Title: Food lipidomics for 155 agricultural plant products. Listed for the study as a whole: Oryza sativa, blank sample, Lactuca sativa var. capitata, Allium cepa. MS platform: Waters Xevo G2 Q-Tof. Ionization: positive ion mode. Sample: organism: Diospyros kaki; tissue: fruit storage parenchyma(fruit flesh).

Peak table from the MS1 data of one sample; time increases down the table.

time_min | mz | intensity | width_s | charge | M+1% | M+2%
11.58 | 219.181 | 2.7e2 | 1 | - | - | -
11.58 | 207.156 | 2.6e2 | 2 | - | - | -
11.58 | 449.336 | 2.4e2 | 3 | - | - | -
11.60 | 301.219 | 3.2e2 | 4 | - | - | -
11.60 | 1014.842 | 4.5e2 | 6 | - | - | -
11.61 | 1014.821 | 6.3e2 | 2 | - | - | -
11.61 | 207.164 | 3.0e2 | 2 | - | - | -
11.61 | 171.151 | 2.9e2 | 3 | - | - | -
11.61 | 188.960 | 6.7e2 | 6 | - | - | -
11.61 | 149.936 | 5.9e2 | 2 | - | - | -
11.61 | 128.109 | 3.6e2 | 4 | - | - | -
11.61 | 1041.848 | 2.6e2 | 2 | - | - | -
11.61 | 338.341 | 2.7e2 | 3 | - | - | -
11.62 | 142.123 | 5.3e2 | 1 | - | - | -
11.62 | 1015.854 | 3.5e2 | 4 | 1 | 81 | -
11.63 | 428.380 | 4.4e2 | 1 | - | - | -
11.63 | 155.119 | 3.5e2 | 6 | - | - | -
11.63 | 989.817 | 5.3e2 | 6 | - | - | -
11.63 | 156.141 | 3.2e2 | 2 | - | - | -
11.63 | 129.101 | 2.9e2 | 4 | - | - | -
11.64 | 207.160 | 3.2e2 | 3 | - | - | -
11.64 | 111.093 | 4.9e2 | 5 | - | - | -
11.64 | 427.375 | 3.8e2 | 2 | - | - | -
11.64 | 183.150 | 5.7e2 | 7 | 1 | 17 | -
11.64 | 155.116 | 2.5e2 | 2 | - | - | -
11.65 | 128.103 | 3.3e2 | 3 | - | - | -
11.65 | 988.788 | 2.4e2 | 2 | - | - | -
11.67 | 114.092 | 3.4e2 | 5 | - | - | -
11.67 | 167.034 | 4.6e2 | 3 | - | - | -
11.67 | 171.150 | 4.3e2 | 7 | - | - | -
11.68 | 129.104 | 4.4e2 | 6 | - | - | -
11.68 | 1016.847 | 3.1e2 | 2 | - | - | -
11.68 | 188.959 | 7.7e2 | 6 | - | - | -
11.68 | 301.220 | 5.5e2 | 1 | - | - | -
11.69 | 450.363 | 2.4e2 | 1 | - | - | -
11.69 | 183.154 | 5.1e2 | 4 | - | - | -
11.69 | 149.025 | 7.1e2 | 21 | - | - | -
11.69 | 199.168 | 6.0e2 | 2 | - | - | -
11.69 | 125.110 | 5.0e2 | 2 | - | - | -
11.69 | 1014.861 | 3.3e2 | 2 | - | - | -
11.71 | 338.340 | 2.5e2 | 2 | - | - | -
11.71 | 167.037 | 4.4e2 | 4 | - | - | -
11.71 | 989.831 | 4.3e2 | 3 | - | - | -
11.71 | 241.201 | 2.4e2 | 4 | - | - | -
11.72 | 301.209 | 3.0e2 | 2 | - | - | -
11.72 | 1016.834 | 6.0e2 | 2 | - | - | -
11.73 | 170.137 | 4.1e2 | 2 | - | - | -
11.73 | 156.142 | 2.7e2 | 2 | - | - | -
11.74 | 151.123 | 5.4e2 | 2 | - | - | -
11.74 | 137.109 | 3.3e2 | 4 | - | - | -
11.74 | 139.128 | 2.8e2 | 4 | - | - | -
11.74 | 392.289 | 4.5e2 | 3 | - | - | -
11.74 | 419.316 | 4.2e2 | 1 | - | - | -
11.74 | 450.357 | 3.1e2 | 3 | - | - | -
11.75 | 114.095 | 3.6e2 | 2 | - | - | -
11.75 | 156.138 | 3.2e2 | 8 | - | - | -
11.75 | 988.803 | 2.7e2 | 1 | - | - | -
11.76 | 427.389 | 4.1e2 | 3 | - | - | -
11.77 | 1015.837 | 4.0e2 | 2 | - | - | -
11.77 | 149.022 | 3.5e2 | 2 | - | - | -
11.77 | 1014.828 | 2.8e2 | 2 | - | - | -
11.77 | 155.118 | 4.2e2 | 3 | - | - | -
11.77 | 151.123 | 3.8e2 | 1 | - | - | -
11.78 | 111.092 | 3.9e2 | 5 | - | - | -
11.79 | 171.152 | 3.0e2 | 2 | - | - | -
11.79 | 128.109 | 5.8e2 | 5 | - | - | -
11.79 | 989.828 | 3.7e2 | 3 | - | - | -
11.80 | 188.962 | 5.1e2 | 3 | - | - | -
11.80 | 301.218 | 3.8e2 | 4 | - | - | -
11.80 | 107.073 | 2.7e2 | 1 | - | - | -
11.80 | 1015.859 | 2.4e2 | 2 | - | - | -
11.81 | 188.956 | 6.9e2 | 3 | - | - | -
11.81 | 1015.838 | 3.5e2 | 2 | - | - | -
11.81 | 195.143 | 3.0e2 | 3 | - | - | -
11.81 | 170.156 | 2.7e2 | 1 | - | - | -
11.82 | 149.023 | 7.9e2 | 2 | - | - | -
11.82 | 139.121 | 7.4e2 | 2 | - | - | -
11.82 | 139.124 | 4.9e2 | 4 | - | - | -
11.82 | 338.338 | 3.7e2 | 3 | - | - | -
11.83 | 171.148 | 5.5e2 | 3 | - | - | -
11.83 | 151.129 | 4.7e2 | 2 | - | - | -
11.84 | 158.155 | 2.3e2 | 4 | - | - | -
11.84 | 129.100 | 3.7e2 | 1 | - | - | -
11.84 | 207.159 | 2.3e2 | 4 | - | - | -
11.85 | 427.379 | 5.6e2 | 2 | - | - | -
11.85 | 128.111 | 4.1e2 | 1 | - | - | -
11.85 | 988.826 | 3.7e2 | 2 | - | - | -
11.86 | 167.037 | 4.2e2 | 7 | - | - | -
11.86 | 197.164 | 3.3e2 | 2 | - | - | -
11.86 | 125.112 | 2.9e2 | 2 | - | - | -
11.87 | 170.133 | 7.9e2 | 2 | - | - | -
11.87 | 149.021 | 6.0e2 | 3 | - | - | -
11.87 | 392.283 | 5.2e2 | 2 | - | - | -
11.87 | 171.146 | 4.5e2 | 2 | - | - | -
11.87 | 184.151 | 2.4e2 | 1 | - | - | -
11.87 | 170.155 | 2.4e2 | 2 | - | - | -
11.87 | 279.163 | 5.4e2 | 5 | - | - | -
11.87 | 155.120 | 3.5e2 | 7 | - | - | -
11.87 | 413.262 | 3.5e2 | 1 | - | - | -
11.88 | 225.144 | 3.0e2 | 1 | - | - | -
11.89 | 338.341 | 3.0e2 | 4 | - | - | -
11.90 | 219.173 | 2.4e2 | 3 | - | - | -
11.93 | 114.090 | 3.5e2 | 1 | - | - | -
11.93 | 219.180 | 3.7e2 | 2 | - | - | -
11.94 | 279.159 | 3.8e2 | 4 | - | - | -
11.94 | 156.145 | 3.5e2 | 1 | - | - | -
11.94 | 137.103 | 2.5e2 | 2 | - | - | -
11.95 | 427.362 | 5.4e2 | 1 | - | - | -
11.95 | 301.217 | 3.4e2 | 3 | - | - | -
11.95 | 151.121 | 4.8e2 | 3 | - | - | -
11.95 | 129.104 | 4.4e2 | 1 | - | - | -
11.95 | 427.386 | 3.2e2 | 2 | - | - | -
11.96 | 207.159 | 3.1e2 | 4 | - | - | -
11.98 | 158.154 | 5.0e2 | 2 | - | - | -
11.98 | 149.025 | 7.6e2 | 6 | - | - | -
11.98 | 338.342 | 2.5e2 | 3 | - | - | -
11.98 | 171.140 | 4.1e2 | 1 | - | - | -
11.99 | 190.961 | 6.9e2 | 5 | - | - | -
12.00 | 170.130 | 8.1e2 | 4 | - | - | -
12.00 | 206.156 | 2.8e2 | 2 | - | - | -
12.00 | 427.377 | 3.2e2 | 2 | - | - | -
12.00 | 167.034 | 3.0e2 | 1 | - | - | -
12.00 | 184.147 | 2.4e2 | 1 | - | - | -
12.01 | 823.765 | 4.6e2 | 2 | - | - | -
12.02 | 183.148 | 5.7e2 | 3 | - | - | -
12.03 | 207.159 | 6.9e2 | 2 | - | - | -
12.03 | 209.078 | 2.3e2 | 4 | - | - | -
12.04 | 142.126 | 3.5e2 | 2 | - | - | -
12.04 | 338.340 | 2.6e2 | 2 | - | - | -
12.05 | 153.136 | 4.4e2 | 2 | - | - | -
12.05 | 129.102 | 3.8e2 | 6 | - | - | -
12.05 | 279.156 | 3.7e2 | 2 | - | - | -
12.05 | 436.334 | 3.6e2 | 2 | - | - | -
12.05 | 419.327 | 2.4e2 | 2 | - | - | -
12.05 | 392.285 | 7.1e2 | 6 | - | - | -
12.06 | 1419.333 | 3.8e2 | 1 | - | - | -
12.06 | 436.349 | 2.6e2 | 1 | - | - | -
12.06 | 156.135 | 2.3e2 | 2 | - | - | -
12.07 | 190.957 | 7.5e2 | 3 | - | - | -
12.07 | 149.024 | 5.9e2 | 3 | - | - | -
12.07 | 241.207 | 3.3e2 | 1 | - | - | -
12.07 | 125.108 | 2.6e2 | 1 | - | - | -
12.08 | 151.129 | 3.9e2 | 2 | - | - | -
12.08 | 171.143 | 2.5e2 | 2 | - | - | -
12.09 | 301.216 | 3.6e2 | 6 | - | - | -
12.09 | 167.034 | 7.0e2 | 1 | - | - | -
12.09 | 219.172 | 3.4e2 | 3 | - | - | -
12.10 | 125.110 | 3.6e2 | 4 | - | - | -
12.10 | 171.132 | 3.1e2 | 2 | - | - | -
12.10 | 156.139 | 2.4e2 | 2 | - | - | -
12.11 | 151.123 | 4.3e2 | 6 | - | - | -
12.12 | 450.353 | 3.6e2 | 3 | - | - | -
12.12 | 137.108 | 3.0e2 | 5 | - | - | -
12.13 | 427.373 | 4.7e2 | 3 | - | - | -
12.13 | 165.137 | 4.3e2 | 2 | - | - | -
12.13 | 118.088 | 3.5e2 | 2 | - | - | -
12.13 | 111.089 | 2.8e2 | 2 | - | - | -
12.13 | 171.147 | 8.1e2 | 4 | - | - | -
12.14 | 190.959 | 7.4e2 | 7 | - | - | -
12.14 | 392.289 | 2.9e2 | 3 | - | - | -
12.14 | 167.034 | 5.7e2 | 2 | - | - | -
12.14 | 129.100 | 2.3e2 | 2 | - | - | -
12.15 | 142.119 | 2.3e2 | 2 | - | - | -
12.15 | 125.104 | 4.9e2 | 1 | - | - | -
12.15 | 155.119 | 4.0e2 | 3 | - | - | -
12.17 | 111.093 | 6.9e2 | 8 | - | - | -
12.17 | 151.119 | 4.8e2 | 2 | - | - | -
12.18 | 199.162 | 3.2e2 | 3 | - | - | -
12.18 | 301.216 | 4.4e2 | 6 | - | - | -
12.18 | 167.037 | 2.6e2 | 5 | - | - | -
12.19 | 207.162 | 2.6e2 | 5 | - | - | -
12.20 | 149.024 | 6.8e2 | 9 | - | - | -
12.20 | 125.108 | 3.1e2 | 5 | - | - | -
12.21 | 392.290 | 4.0e2 | 2 | - | - | -
12.21 | 279.159 | 3.0e2 | 3 | - | - | -
12.22 | 403.232 | 6.2e2 | 2 | - | - | -
12.22 | 151.124 | 5.2e2 | 1 | - | - | -
12.22 | 171.142 | 4.7e2 | 2 | - | - | -
12.22 | 142.124 | 3.1e2 | 2 | - | - | -
12.23 | 156.141 | 4.6e2 | 2 | - | - | -
12.24 | 171.147 | 3.7e2 | 3 | - | - | -
12.24 | 183.156 | 4.8e2 | 1 | - | - | -
12.24 | 155.117 | 3.2e2 | 2 | - | - | -
12.24 | 125.114 | 2.6e2 | 2 | - | - | -
12.25 | 129.105 | 4.1e2 | 5 | - | - | -
12.25 | 190.963 | 6.1e2 | 2 | - | - | -
12.25 | 114.092 | 2.6e2 | 5 | - | - | -
12.26 | 139.123 | 5.8e2 | 4 | - | - | -
12.26 | 118.088 | 4.3e2 | 3 | - | - | -
12.26 | 198.160 | 2.7e2 | 4 | - | - | -
12.27 | 128.108 | 6.2e2 | 2 | - | - | -
12.27 | 125.102 | 3.7e2 | 3 | - | - | -
12.27 | 241.209 | 2.3e2 | 3 | - | - | -
12.28 | 107.073 | 3.3e2 | 3 | - | - | -
12.28 | 199.167 | 3.2e2 | 3 | - | - | -
12.28 | 158.152 | 2.6e2 | 5 | - | - | -
12.28 | 155.116 | 2.4e2 | 1 | - | - | -
12.29 | 184.149 | 2.6e2 | 2 | - | - | -
12.29 | 129.100 | 4.3e2 | 2 | - | - | -
12.30 | 114.091 | 3.0e2 | 3 | - | - | -
12.30 | 175.144 | 2.3e2 | 2 | - | - | -
12.32 | 301.215 | 5.1e2 | 4 | - | - | -
12.34 | 125.106 | 7.1e2 | 2 | - | - | -
12.34 | 338.338 | 3.2e2 | 3 | - | - | -
12.34 | 188.951 | 4.3e2 | 3 | - | - | -
12.35 | 111.090 | 3.7e2 | 3 | - | - | -
12.36 | 155.119 | 2.3e2 | 5 | - | - | -
12.36 | 450.361 | 3.9e2 | 3 | - | - | -
12.36 | 207.159 | 3.3e2 | 3 | - | - | -
12.37 | 147.924 | 3.4e2 | 3 | - | - | -
12.37 | 244.203 | 2.3e2 | 2 | - | - | -
12.37 | 158.153 | 3.3e2 | 1 | - | - | -
12.37 | 195.125 | 2.6e2 | 3 | - | - | -
12.37 | 338.342 | 2.4e2 | 3 | - | - | -
12.38 | 478.339 | 2.3e2 | 4 | - | - | -
12.38 | 427.371 | 4.9e2 | 3 | - | - | -
12.38 | 151.120 | 4.2e2 | 3 | - | - | -
12.38 | 111.094 | 3.7e2 | 6 | - | - | -
12.38 | 142.121 | 3.6e2 | 3 | - | - | -
12.38 | 207.153 | 4.9e2 | 3 | - | - | -
12.38 | 167.034 | 4.4e2 | 3 | - | - | -
12.40 | 392.291 | 5.4e2 | 7 | - | - | -
12.40 | 125.109 | 4.8e2 | 5 | - | - | -
12.40 | 171.150 | 4.5e2 | 5 | - | - | -
12.40 | 137.110 | 2.8e2 | 2 | - | - | -
12.41 | 427.382 | 5.2e2 | 4 | - | - | -
12.41 | 199.161 | 2.6e2 | 4 | - | - | -
12.43 | 184.148 | 3.8e2 | 2 | - | - | -
12.43 | 427.370 | 5.4e2 | 2 | - | - | -
12.44 | 392.293 | 2.6e2 | 2 | - | - | -
12.45 | 207.171 | 4.4e2 | 2 | - | - | -
12.45 | 301.220 | 3.4e2 | 3 | - | - | -
12.46 | 149.933 | 6.9e2 | 3 | - | - | -
12.46 | 219.178 | 4.7e2 | 2 | - | - | -
12.46 | 125.106 | 3.7e2 | 3 | - | - | -
12.46 | 165.139 | 3.4e2 | 1 | - | - | -
12.47 | 151.128 | 3.7e2 | 2 | - | - | -
12.47 | 167.032 | 2.8e2 | 3 | - | - | -
12.47 | 279.163 | 2.4e2 | 2 | - | - | -
12.48 | 155.115 | 3.3e2 | 4 | - | - | -
12.48 | 129.103 | 2.8e2 | 4 | - | - | -
12.48 | 149.930 | 7.5e2 | 4 | - | - | -
12.48 | 183.150 | 6.1e2 | 8 | - | - | -
12.48 | 139.120 | 4.6e2 | 4 | - | - | -
12.49 | 151.123 | 4.4e2 | 2 | - | - | -
12.49 | 428.364 | 2.4e2 | 3 | - | - | -
12.50 | 427.376 | 5.7e2 | 4 | - | - | -
12.50 | 228.199 | 3.9e2 | 2 | - | - | -
12.50 | 219.173 | 2.8e2 | 1 | - | - | -
12.51 | 301.214 | 5.1e2 | 4 | - | - | -
12.51 | 129.106 | 2.9e2 | 2 | - | - | -
12.51 | 170.154 | 2.8e2 | 2 | - | - | -
12.51 | 260.203 | 2.5e2 | 2 | - | - | -
12.52 | 171.151 | 5.7e2 | 4 | - | - | -
12.52 | 125.111 | 4.8e2 | 2 | - | - | -
12.52 | 241.204 | 3.0e2 | 2 | - | - | -
12.53 | 1042.900 | 2.8e2 | 3 | - | - | -
12.53 | 155.118 | 2.8e2 | 5 | - | - | -
12.53 | 279.093 | 2.4e2 | 2 | - | - | -
12.53 | 139.124 | 3.5e2 | 5 | - | - | -
12.54 | 149.025 | 7.5e2 | 2 | - | - | -
12.54 | 392.283 | 3.1e2 | 1 | - | - | -
12.55 | 338.353 | 3.0e2 | 2 | - | - | -
12.55 | 190.960 | 6.1e2 | 3 | - | - | -
12.55 | 151.123 | 3.9e2 | 4 | - | - | -
12.55 | 171.154 | 3.9e2 | 2 | - | - | -
12.55 | 167.033 | 3.0e2 | 1 | - | - | -
12.56 | 207.155 | 4.5e2 | 1 | - | - | -
12.56 | 301.219 | 3.2e2 | 2 | - | - | -
12.56 | 158.154 | 2.6e2 | 3 | - | - | -
12.57 | 114.093 | 4.6e2 | 3 | - | - | -
12.57 | 207.166 | 3.9e2 | 2 | - | - | -
12.57 | 279.095 | 2.4e2 | 2 | - | - | -
12.57 | 219.174 | 2.6e2 | 2 | - | - | -
12.58 | 234.053 | 4.6e2 | 2 | - | - | -
12.58 | 205.071 | 4.4e2 | 2 | - | - | -
12.59 | 151.125 | 3.9e2 | 2 | - | - | -
12.59 | 129.106 | 2.7e2 | 3 | - | - | -
12.59 | 427.373 | 2.5e2 | 2 | - | - | -
12.59 | 125.108 | 4.8e2 | 9 | - | - | -
12.60 | 114.091 | 3.1e2 | 2 | - | - | -
12.60 | 392.289 | 2.5e2 | 2 | - | - | -
12.61 | 169.136 | 7.8e2 | 2 | - | - | -
12.61 | 147.933 | 7.6e2 | 3 | - | - | -
12.61 | 392.282 | 5.0e2 | 3 | - | - | -
12.61 | 137.108 | 2.7e2 | 3 | - | - | -
12.61 | 251.189 | 2.3e2 | 2 | - | - | -
12.62 | 155.122 | 3.8e2 | 1 | - | - | -
12.62 | 142.122 | 3.5e2 | 3 | - | - | -
12.62 | 167.036 | 2.5e2 | 3 | - | - | -
12.62 | 118.086 | 5.3e2 | 1 | - | - | -
12.63 | 235.177 | 2.3e2 | 2 | - | - | -
12.63 | 155.114 | 3.4e2 | 2 | - | - | -
12.63 | 146.119 | 3.0e2 | 2 | - | - | -
12.64 | 129.100 | 4.9e2 | 2 | - | - | -
12.65 | 183.148 | 5.0e2 | 3 | - | - | -
12.65 | 149.028 | 3.3e2 | 1 | - | - | -
12.65 | 427.375 | 3.2e2 | 2 | - | - | -
12.65 | 167.035 | 3.1e2 | 2 | - | - | -
12.66 | 158.155 | 3.6e2 | 2 | - | - | -
12.66 | 142.120 | 2.9e2 | 3 | - | - | -
12.66 | 392.292 | 2.6e2 | 4 | - | - | -
12.68 | 111.093 | 6.6e2 | 2 | - | - | -
12.68 | 129.104 | 5.4e2 | 2 | - | - | -
12.68 | 183.151 | 3.9e2 | 2 | - | - | -
12.68 | 111.089 | 3.2e2 | 4 | - | - | -
12.68 | 251.181 | 2.7e2 | 1 | - | - | -
12.68 | 155.120 | 2.8e2 | 3 | - | - | -
12.69 | 169.136 | 7.5e2 | 5 | - | - | -
12.70 | 171.148 | 4.9e2 | 2 | - | - | -
12.70 | 413.278 | 2.4e2 | 2 | - | - | -
12.70 | 114.095 | 3.2e2 | 2 | - | - | -
12.71 | 128.107 | 5.2e2 | 6 | - | - | -
12.71 | 149.023 | 5.3e2 | 2 | - | - | -
12.72 | 219.174 | 3.0e2 | 2 | - | - | -
12.73 | 169.133 | 7.3e2 | 9 | - | - | -
12.73 | 156.138 | 2.7e2 | 3 | - | - | -
12.73 | 171.151 | 5.0e2 | 2 | - | - | -
12.73 | 128.110 | 4.6e2 | 3 | - | - | -
12.74 | 149.930 | 7.3e2 | 3 | - | - | -
12.74 | 151.126 | 4.2e2 | 3 | - | - | -
12.74 | 114.094 | 3.2e2 | 2 | - | - | -
12.75 | 129.100 | 7.3e2 | 1 | - | - | -
12.76 | 111.091 | 7.2e2 | 1 | - | - | -
12.76 | 207.162 | 2.9e2 | 3 | - | - | -
12.76 | 279.158 | 2.8e2 | 2 | - | - | -
12.77 | 467.798 | 2.7e2 | 2 | - | - | -
12.77 | 170.128 | 7.7e2 | 7 | - | - | -
12.77 | 195.123 | 2.5e2 | 1 | - | - | -
12.79 | 248.165 | 2.5e2 | 2 | - | - | -
12.80 | 137.109 | 2.4e2 | 5 | - | - | -
12.82 | 215.023 | 5.1e2 | 2 | - | - | -
12.82 | 207.157 | 3.5e2 | 3 | - | - | -
12.82 | 392.286 | 2.4e2 | 3 | - | - | -
12.82 | 125.108 | 2.3e2 | 1 | - | - | -
12.83 | 114.092 | 2.6e2 | 2 | - | - | -
12.83 | 139.124 | 4.2e2 | 2 | - | - | -
12.84 | 129.102 | 3.0e2 | 1 | - | - | -
12.84 | 171.149 | 6.2e2 | 4 | - | - | -
12.84 | 190.956 | 5.1e2 | 2 | - | - | -
12.85 | 207.162 | 2.4e2 | 2 | - | - | -
12.85 | 156.139 | 2.7e2 | 2 | - | - | -
12.85 | 114.086 | 3.2e2 | 2 | - | - | -
12.85 | 149.025 | 3.0e2 | 2 | - | - | -
12.87 | 147.925 | 4.5e2 | 2 | - | - | -
12.87 | 183.145 | 3.7e2 | 3 | - | - | -
12.88 | 541.873 | 6.2e2 | 1 | - | - | -
12.88 | 171.141 | 2.9e2 | 3 | - | - | -
12.89 | 215.026 | 5.1e2 | 1 | - | - | -
12.89 | 234.049 | 2.9e2 | 2 | - | - | -
12.89 | 125.105 | 2.9e2 | 3 | - | - | -
12.89 | 111.091 | 3.6e2 | 2 | - | - | -
12.90 | 158.154 | 3.0e2 | 3 | - | - | -
12.90 | 125.110 | 2.7e2 | 1 | - | - | -
12.91 | 171.154 | 4.4e2 | 2 | - | - | -
12.91 | 714.491 | 2.4e2 | 2 | - | - | -
12.92 | 149.023 | 2.9e2 | 4 | - | - | -
12.93 | 171.146 | 4.2e2 | 3 | - | - | -
12.94 | 114.089 | 3.9e2 | 2 | - | - | -
12.95 | 129.103 | 3.1e2 | 5 | - | - | -
12.95 | 199.168 | 2.6e2 | 2 | - | - | -
12.96 | 129.105 | 4.4e2 | 2 | - | - | -
12.96 | 171.145 | 3.4e2 | 1 | - | - | -
12.96 | 139.120 | 2.5e2 | 3 | - | - | -
12.97 | 147.934 | 8.0e2 | 3 | - | - | -
12.98 | 169.138 | 2.5e2 | 4 | - | - | -
13.00 | 171.151 | 3.9e2 | 3 | - | - | -
13.00 | 128.105 | 3.2e2 | 2 | - | - | -
13.00 | 188.959 | 5.7e2 | 3 | - | - | -
13.01 | 200.064 | 3.4e2 | 2 | - | - | -
13.01 | 171.142 | 3.4e2 | 2 | - | - | -
13.03 | 151.122 | 3.8e2 | 2 | - | - | -
13.03 | 169.134 | 3.3e2 | 5 | - | - | -
13.03 | 171.146 | 5.2e2 | 2 | - | - | -
13.05 | 128.108 | 2.4e2 | 3 | - | - | -
13.06 | 199.003 | 2.2e2 | 2 | - | - | -
13.07 | 188.960 | 7.0e2 | 3 | - | - | -
13.07 | 149.934 | 5.0e2 | 2 | - | - | -
13.07 | 129.101 | 4.1e2 | 1 | - | - | -
13.08 | 207.160 | 2.4e2 | 4 | - | - | -
13.08 | 170.121 | 2.3e2 | 3 | - | - | -
13.09 | 188.956 | 5.7e2 | 3 | - | - | -
13.09 | 186.044 | 5.0e2 | 2 | - | - | -
13.09 | 128.109 | 2.6e2 | 4 | - | - | -
13.09 | 217.109 | 2.3e2 | 1 | - | - | -
13.10 | 171.147 | 4.9e2 | 2 | - | - | -
13.10 | 207.154 | 2.3e2 | 2 | - | - | -
13.14 | 114.092 | 2.7e2 | 2 | - | - | -
13.14 | 188.961 | 7.3e2 | 3 | - | - | -
13.15 | 190.964 | 3.8e2 | 2 | - | - | -
13.17 | 186.044 | 3.0e2 | 3 | - | - | -
13.17 | 170.130 | 4.0e2 | 3 | - | - | -
13.18 | 190.955 | 4.1e2 | 1 | - | - | -
13.18 | 197.003 | 4.6e2 | 3 | - | - | -
13.20 | 155.113 | 2.4e2 | 3 | - | - | -
13.20 | 207.159 | 3.8e2 | 2 | - | - | -
13.20 | 391.283 | 3.7e2 | 2 | - | - | -
13.21 | 129.103 | 2.5e2 | 2 | - | - | -
13.21 | 118.086 | 2.9e2 | 1 | - | - | -
13.22 | 171.146 | 5.8e2 | 2 | - | - | -
